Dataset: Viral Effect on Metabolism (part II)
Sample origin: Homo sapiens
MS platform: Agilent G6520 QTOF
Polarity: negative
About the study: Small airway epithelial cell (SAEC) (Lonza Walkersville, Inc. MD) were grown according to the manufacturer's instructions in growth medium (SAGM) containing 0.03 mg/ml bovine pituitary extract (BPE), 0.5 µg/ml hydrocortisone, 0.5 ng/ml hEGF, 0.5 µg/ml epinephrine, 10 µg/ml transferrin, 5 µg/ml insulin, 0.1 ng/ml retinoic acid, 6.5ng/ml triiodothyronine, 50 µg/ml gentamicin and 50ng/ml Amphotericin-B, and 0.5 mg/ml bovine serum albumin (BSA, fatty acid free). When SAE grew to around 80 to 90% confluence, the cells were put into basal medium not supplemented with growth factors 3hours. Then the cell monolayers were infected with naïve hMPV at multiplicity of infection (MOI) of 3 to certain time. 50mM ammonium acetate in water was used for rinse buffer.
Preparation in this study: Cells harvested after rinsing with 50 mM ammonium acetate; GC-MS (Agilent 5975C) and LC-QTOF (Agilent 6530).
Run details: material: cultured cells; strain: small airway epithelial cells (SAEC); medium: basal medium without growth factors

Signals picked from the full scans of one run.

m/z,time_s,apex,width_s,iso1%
368.037,971,2.1e3,11,-
323.029,971,1.5e3,7,-
260.880,971,1.0e3,36,-
423.274,971,1.0e3,6,-
338.065,972,1.6e3,8,-
474.284,972,1.0e3,34,-
384.010,973,1.2e3,12,-
324.912,977,1.1e3,16,-
390.984,978,1.1e3,8,-
242.968,979,2.9e3,13,-
369.002,979,2.6e3,9,26
226.993,979,2.5e3,14,-
308.940,979,1.7e3,14,-
122.133,980,1.4e3,18,-
263.034,980,1.1e3,7,-
258.930,982,1.9e3,13,-
132.996,982,1.3e3,9,-
423.277,986,1.3e3,24,-
463.290,987,1.6e3,32,-
365.234,988,1.4e3,40,-
232.921,989,1.8e3,8,-
263.037,990,1.5e3,109,-
114.926,991,1.4e3,187,-
610.056,991,1.2e3,9,-
134.971,991,1.0e3,75,-
347.212,992,1.3e3,193,-
626.043,993,1.4e3,10,-
180.992,993,1.1e3,9,-
582.370,994,2.1e3,316,-
463.287,995,1.4e3,8,-
156.952,995,1.2e3,12,-
414.253,995,1.2e3,118,-
145.017,996,1.0e3,26,-
285.042,998,1.8e3,17,-
175.163,998,1.2e3,14,-
489.283,999,1.6e3,10,-
337.232,1001,1.0e3,43,-
196.927,1001,1.0e3,24,-
118.953,1003,1.2e3,19,-
118.951,1004,1.4e3,9,-
241.218,1005,1.1e3,21,-
531.268,1005,1.0e3,9,-
365.232,1006,1.4e3,13,-
134.973,1006,1.3e3,9,-
307.075,1006,1.2e3,48,-
375.179,1006,1.1e3,68,-
78.960,1007,2.0e3,17,-
272.088,1007,1.5e3,14,-
687.053,1008,1.2e3,12,-
671.081,1009,3.2e3,12,26
655.108,1009,2.4e3,14,27
693.064,1009,1.3e3,13,-
709.037,1009,1.0e3,11,-
672.083,1009,1.0e3,9,-
435.285,1010,2.5e3,131,-
317.057,1011,3.3e3,10,-
156.948,1011,1.4e3,16,-
237.091,1011,1.3e3,22,-
181.007,1013,1.2e3,6,-
463.284,1014,1.3e3,13,-
235.182,1014,1.1e3,22,-
196.995,1015,1.0e3,6,-
423.272,1016,1.1e3,5,-
247.058,1018,2.6e3,57,-
489.275,1019,1.8e3,52,-
475.301,1019,1.3e3,48,-
253.067,1019,1.0e3,10,-
418.249,1020,1.0e3,36,-
983.997,1021,1.4e3,239,-
276.222,1022,1.4e3,80,-
186.995,1023,1.6e3,9,-
156.948,1023,1.5e3,12,-
362.052,1024,1.7e3,13,-
194.940,1025,2.3e3,101,-
176.983,1025,1.1e3,11,-
244.906,1025,1.0e3,13,-
599.377,1027,1.9e3,357,-
450.313,1027,1.5e3,59,-
194.937,1028,2.8e3,12,-
194.906,1028,1.6e3,5,-
275.105,1029,1.1e3,28,-
365.229,1030,1.6e3,22,-
116.928,1031,1.0e3,20,-
417.270,1032,1.1e3,53,-
255.025,1033,1.2e3,74,-
463.290,1034,1.8e3,35,-
461.289,1034,1.8e3,130,-
174.059,1034,1.7e3,65,-
423.277,1034,1.3e3,27,-
269.041,1034,1.3e3,19,-
624.404,1034,1.1e3,14,-
291.101,1034,1.0e3,22,-
261.072,1035,1.4e3,10,-
229.047,1035,1.3e3,12,-
489.279,1036,1.7e3,7,-
450.311,1036,1.6e3,12,-
275.104,1036,1.2e3,24,-
130.993,1036,1.0e3,24,-
249.018,1037,3.3e3,101,-
473.282,1037,2.9e3,376,-
